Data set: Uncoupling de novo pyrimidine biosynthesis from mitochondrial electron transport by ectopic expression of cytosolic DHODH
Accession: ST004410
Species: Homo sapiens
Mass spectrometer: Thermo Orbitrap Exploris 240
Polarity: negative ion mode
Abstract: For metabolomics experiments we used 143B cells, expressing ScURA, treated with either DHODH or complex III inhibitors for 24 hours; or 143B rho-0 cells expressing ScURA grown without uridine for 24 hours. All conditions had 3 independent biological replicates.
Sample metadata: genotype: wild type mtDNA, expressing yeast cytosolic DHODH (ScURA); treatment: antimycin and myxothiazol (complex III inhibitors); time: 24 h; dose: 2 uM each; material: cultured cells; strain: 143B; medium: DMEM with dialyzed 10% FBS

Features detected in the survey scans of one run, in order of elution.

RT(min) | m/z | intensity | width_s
14.72 | 648.766 | 6.2e5 | 8
14.72 | 356.374 | 5.6e5 | 7
14.72 | 302.891 | 5.5e5 | 10
14.72 | 668.763 | 5.4e5 | 7
14.72 | 606.788 | 3.8e5 | 6
14.72 | 709.735 | 2.9e5 | 6
14.72 | 255.229 | 2.3e5 | 6
14.72 | 218.926 | 2.1e5 | 6
14.74 | 160.949 | 1.1e6 | 5
14.74 | 500.824 | 7.0e5 | 7
14.74 | 856.673 | 5.8e5 | 6
14.74 | 583.775 | 4.4e5 | 4
14.74 | 742.722 | 4.1e5 | 5
14.74 | 717.723 | 3.6e5 | 4
14.74 | 486.815 | 2.7e5 | 4
14.74 | 552.787 | 2.1e5 | 6
14.75 | 383.855 | 1.2e6 | 7
14.75 | 328.888 | 9.7e5 | 8
14.75 | 469.824 | 7.8e5 | 6
14.75 | 750.708 | 6.7e5 | 7
14.75 | 656.754 | 5.8e5 | 5
14.75 | 477.810 | 5.7e5 | 7
14.75 | 603.771 | 5.7e5 | 7
14.75 | 636.757 | 4.5e5 | 6
14.75 | 684.737 | 3.0e5 | 7
14.75 | 380.851 | 3.0e5 | 14
14.75 | 495.805 | 2.5e5 | 7
14.75 | 364.361 | 1.8e5 | 5
14.75 | 580.770 | 1.7e5 | 9
14.77 | 644.744 | 1.6e6 | 7
14.77 | 578.772 | 1.4e6 | 7
14.77 | 424.828 | 1.2e6 | 7
14.77 | 371.846 | 1.1e6 | 6
14.77 | 660.718 | 7.6e5 | 7
14.77 | 516.798 | 5.9e5 | 7
14.77 | 391.842 | 5.4e5 | 5
14.77 | 766.682 | 5.2e5 | 6
14.77 | 872.647 | 5.0e5 | 6
14.77 | 485.797 | 5.0e5 | 6
14.77 | 288.896 | 4.9e5 | 9
